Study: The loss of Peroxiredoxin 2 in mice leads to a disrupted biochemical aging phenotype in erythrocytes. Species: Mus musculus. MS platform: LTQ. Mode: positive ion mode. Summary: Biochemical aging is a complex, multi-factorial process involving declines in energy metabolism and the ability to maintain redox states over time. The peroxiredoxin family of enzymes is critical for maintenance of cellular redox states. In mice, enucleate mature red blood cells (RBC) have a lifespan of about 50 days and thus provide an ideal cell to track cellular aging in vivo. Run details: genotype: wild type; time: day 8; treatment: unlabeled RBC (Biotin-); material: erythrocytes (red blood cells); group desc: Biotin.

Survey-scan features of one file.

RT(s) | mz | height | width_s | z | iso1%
4 | 278.4 | 1.1e4 | 3 | - | -
12 | 394.4 | 1.2e4 | 8 | - | -
16 | 278.4 | 1.3e4 | 12 | - | -
16 | 295.4 | 1.1e4 | 4 | - | -
17 | 394.5 | 1.3e4 | 5 | - | -
26 | 278.4 | 1.3e4 | 8 | - | -
30 | 295.2 | 1.1e4 | 9 | - | -
31 | 139.0 | 3.4e4 | 6 | - | -
32 | 164.9 | 5.9e4 | 4 | - | -
32 | 234.1 | 4.3e4 | 4 | - | -
32 | 287.1 | 8.1e3 | 4 | - | -
32 | 149.0 | 3.2e4 | 4 | - | -
32 | 164.2 | 2.6e4 | 4 | - | -
32 | 138.1 | 2.3e4 | 4 | - | -
32 | 299.1 | 1.7e4 | 4 | - | -
32 | 235.1 | 1.3e4 | 5 | - | -
33 | 167.0 | 4.4e4 | 5 | - | -
33 | 150.3 | 3.9e4 | 5 | - | -
33 | 179.0 | 2.2e4 | 5 | - | -
33 | 233.0 | 1.0e4 | 5 | - | -
34 | 215.1 | 1.7e4 | 6 | - | -
34 | 249.1 | 7.9e3 | 6 | - | -
35 | 221.0 | 2.1e4 | 3 | - | -
35 | 356.8 | 1.4e4 | 2 | - | -
35 | 440.8 | 1.2e4 | 2 | - | -
35 | 273.0 | 1.2e4 | 3 | - | -
35 | 140.2 | 8.8e3 | 7 | - | -
35 | 424.8 | 7.8e3 | 2 | - | -
35 | 155.0 | 4.3e4 | 6 | - | -
35 | 239.1 | 2.1e4 | 3 | - | -
35 | 289.0 | 1.4e4 | 3 | 1 | 24
35 | 304.8 | 1.2e4 | 3 | - | -
35 | 524.7 | 9.6e3 | 3 | - | -
35 | 307.0 | 8.2e3 | 4 | - | -
35 | 508.8 | 8.1e3 | 4 | - | -
36 | 430.8 | 2.1e4 | 5 | - | -
36 | 156.1 | 1.2e4 | 4 | - | -
36 | 608.4 | 8.3e3 | 2 | - | -
36 | 389.0 | 7.8e3 | 3 | - | -
36 | 446.8 | 6.4e4 | 4 | - | -
36 | 311.8 | 8.3e3 | 2 | - | -
36 | 514.7 | 4.2e4 | 4 | - | -
36 | 479.9 | 1.9e4 | 2 | - | -
36 | 362.3 | 1.2e4 | 2 | - | -
36 | 372.8 | 1.1e4 | 3 | - | -
37 | 298.2 | 6.9e4 | 7 | - | -
37 | 718.6 | 1.9e4 | 4 | - | -
37 | 379.8 | 8.7e3 | 5 | - | -
37 | 752.5 | 2.6e4 | 3 | - | -
37 | 680.5 | 2.4e4 | 3 | - | -
37 | 292.9 | 2.3e4 | 5 | - | -
37 | 362.8 | 2.2e4 | 5 | - | -
37 | 127.1 | 1.7e4 | 15 | - | -
37 | 154.0 | 1.6e4 | 6 | - | -
37 | 820.5 | 1.4e4 | 3 | - | -
37 | 900.5 | 1.2e4 | 2 | - | -
37 | 860.6 | 1.1e4 | 2 | - | -
37 | 928.5 | 8.1e3 | 3 | - | -
38 | 598.6 | 7.4e4 | 4 | 1 | 23
38 | 834.4 | 6.5e4 | 3 | - | -
38 | 850.4 | 5.7e4 | 3 | 1 | 63
38 | 666.6 | 5.0e4 | 4 | - | -
38 | 374.6 | 3.9e4 | 2 | - | -
38 | 852.5 | 3.6e4 | 3 | - | -
38 | 784.4 | 3.3e4 | 4 | - | -
38 | 740.5 | 1.8e4 | 3 | - | -
38 | 724.6 | 1.6e4 | 2 | - | -
38 | 580.5 | 7.2e4 | 3 | 1 | 20
38 | 866.3 | 6.6e4 | 2 | - | -
38 | 918.4 | 5.5e4 | 2 | 1 | 32
38 | 512.6 | 5.2e4 | 2 | - | -
38 | 700.6 | 5.1e4 | 4 | - | -
38 | 548.7 | 4.6e4 | 3 | - | -
38 | 800.4 | 4.2e4 | 3 | 1 | 50
38 | 734.6 | 4.2e4 | 4 | - | -
38 | 748.4 | 4.1e4 | 2 | - | -
38 | 902.4 | 3.6e4 | 2 | - | -
38 | 934.4 | 3.6e4 | 2 | - | -
38 | 884.4 | 3.6e4 | 2 | - | -
38 | 882.4 | 2.8e4 | 2 | - | -
38 | 765.8 | 2.5e4 | 2 | - | -
38 | 868.4 | 2.4e4 | 3 | - | -
38 | 832.5 | 1.9e4 | 3 | - | -
38 | 842.5 | 1.8e4 | 3 | 1 | 72
38 | 790.6 | 1.8e4 | 3 | - | -
38 | 824.5 | 1.5e4 | 2 | - | -
38 | 229.2 | 1.4e4 | 4 | - | -
38 | 926.6 | 1.3e4 | 3 | - | -
38 | 380.8 | 1.3e4 | 5 | - | -
38 | 788.7 | 1.2e4 | 2 | 1 | 68
38 | 976.4 | 1.1e4 | 2 | - | -
38 | 709.5 | 8.3e3 | 3 | - | -
38 | 496.6 | 6.9e4 | 2 | 1 | 21
38 | 564.6 | 6.2e4 | 3 | 1 | 23
38 | 750.5 | 6.0e4 | 5 | 1 | 44
38 | 798.4 | 5.9e4 | 3 | 1 | 24
38 | 648.6 | 5.7e4 | 3 | 1 | 42
38 | 594.5 | 5.6e4 | 2 | - | -
38 | 664.6 | 5.3e4 | 3 | 1 | 41
38 | 716.5 | 5.3e4 | 2 | 1 | 26
38 | 360.7 | 5.2e4 | 2 | 1 | 19
38 | 328.8 | 4.9e4 | 5 | - | -
38 | 732.5 | 4.5e4 | 3 | 1 | 46
38 | 442.7 | 4.5e4 | 3 | - | -
38 | 582.7 | 4.0e4 | 4 | 1 | 38
38 | 814.3 | 3.4e4 | 3 | - | -
38 | 768.5 | 3.4e4 | 3 | - | -
38 | 749.4 | 3.3e4 | 3 | - | -
38 | 816.4 | 3.3e4 | 2 | - | -
38 | 526.5 | 3.1e4 | 3 | - | -
38 | 528.6 | 2.8e4 | 2 | - | -
38 | 746.4 | 2.7e4 | 3 | - | -
38 | 802.5 | 2.5e4 | 3 | - | -
38 | 589.4 | 2.4e4 | 3 | - | -
38 | 622.7 | 2.3e4 | 3 | - | -
38 | 836.4 | 2.2e4 | 4 | - | -
38 | 886.3 | 2.2e4 | 2 | - | -
38 | 706.7 | 2.0e4 | 2 | - | -
38 | 825.5 | 1.9e4 | 2 | 1 | 67
38 | 612.5 | 1.8e4 | 2 | - | -
38 | 808.5 | 1.8e4 | 3 | - | -
38 | 656.8 | 1.6e4 | 2 | - | -
38 | 376.7 | 1.5e4 | 2 | - | -
38 | 830.4 | 1.4e4 | 2 | - | -
38 | 858.5 | 1.2e4 | 3 | 1 | 77
38 | 713.0 | 1.1e4 | 2 | - | -
38 | 786.4 | 1.0e4 | 5 | - | -
38 | 893.5 | 9.1e3 | 3 | - | -
39 | 203.2 | 6.8e4 | 2 | - | -
39 | 554.6 | 4.7e4 | 2 | 1 | 19
39 | 568.4 | 4.5e4 | 1 | 1 | 26
39 | 672.5 | 4.4e4 | 1 | 1 | 52
39 | 596.5 | 4.4e4 | 3 | - | -
39 | 720.4 | 4.2e4 | 1 | - | -
39 | 674.6 | 4.0e4 | 4 | 1 | 48
39 | 400.8 | 3.9e4 | 1 | 1 | 31
39 | 610.2 | 3.8e4 | 3 | - | -
39 | 520.7 | 3.7e4 | 2 | - | -
39 | 484.6 | 3.6e4 | 1 | - | -
39 | 500.7 | 3.5e4 | 2 | - | -
39 | 597.8 | 3.4e4 | 1 | - | -
39 | 604.6 | 3.4e4 | 2 | 1 | 49
39 | 688.5 | 3.4e4 | 2 | 1 | 51
39 | 552.8 | 3.2e4 | 2 | - | -
39 | 774.5 | 3.2e4 | 2 | 1 | 53
39 | 613.9 | 3.1e4 | 3 | - | -
39 | 646.0 | 3.1e4 | 3 | - | -
39 | 650.6 | 3.0e4 | 4 | - | -
39 | 678.0 | 2.8e4 | 1 | - | -
39 | 640.6 | 2.8e4 | 2 | 1 | 35
39 | 690.5 | 2.8e4 | 2 | 1 | 49
39 | 588.6 | 2.8e4 | 3 | - | -
39 | 756.5 | 2.8e4 | 2 | 1 | 61
39 | 618.7 | 2.5e4 | 2 | - | -
39 | 623.4 | 2.5e4 | 2 | - | -
39 | 791.7 | 2.3e4 | 3 | - | -
39 | 804.6 | 2.2e4 | 3 | - | -
39 | 875.5 | 2.2e4 | 3 | 1 | 68
39 | 772.4 | 2.1e4 | 1 | - | -
39 | 444.7 | 2.1e4 | 3 | - | -
39 | 722.4 | 2.1e4 | 2 | - | -
39 | 538.8 | 2.0e4 | 2 | 1 | 49
39 | 624.5 | 1.9e4 | 3 | 1 | 38
39 | 590.3 | 1.9e4 | 2 | - | -
39 | 516.7 | 1.8e4 | 2 | - | -
39 | 776.4 | 1.8e4 | 2 | - | -
39 | 653.6 | 1.8e4 | 3 | - | -
39 | 849.5 | 1.8e4 | 2 | - | -
39 | 667.7 | 1.7e4 | 2 | - | -
39 | 601.7 | 1.6e4 | 2 | - | -
39 | 557.9 | 1.6e4 | 2 | - | -
39 | 634.7 | 1.5e4 | 5 | - | -
39 | 870.5 | 1.5e4 | 4 | - | -
39 | 721.7 | 1.4e4 | 2 | - | -
39 | 710.6 | 1.4e4 | 2 | - | -
39 | 725.7 | 1.4e4 | 2 | - | -
39 | 448.8 | 1.4e4 | 3 | - | -
39 | 726.5 | 1.4e4 | 2 | - | -
39 | 626.4 | 1.3e4 | 2 | - | -
39 | 541.8 | 1.3e4 | 1 | - | -
39 | 761.8 | 1.3e4 | 2 | - | -
39 | 572.6 | 1.3e4 | 2 | - | -
39 | 844.4 | 1.3e4 | 2 | - | -
39 | 541.0 | 1.3e4 | 2 | - | -
39 | 536.8 | 1.3e4 | 2 | - | -
39 | 819.6 | 1.3e4 | 3 | - | -
39 | 537.8 | 1.1e4 | 2 | - | -
39 | 542.9 | 1.1e4 | 2 | - | -
39 | 414.6 | 1.1e4 | 3 | - | -
39 | 384.8 | 1.0e4 | 3 | - | -
39 | 810.5 | 9.9e3 | 4 | - | -
39 | 429.7 | 9.7e3 | 1 | - | -
39 | 525.1 | 9.4e3 | 1 | - | -
39 | 697.4 | 8.6e3 | 3 | - | -
39 | 861.5 | 7.8e3 | 2 | - | -
39 | 197.1 | 6.8e4 | 1 | - | -
39 | 246.2 | 6.8e4 | 2 | - | -
39 | 198.1 | 6.7e4 | 2 | - | -
39 | 332.7 | 5.2e4 | 1 | - | -
39 | 264.9 | 4.7e4 | 1 | - | -
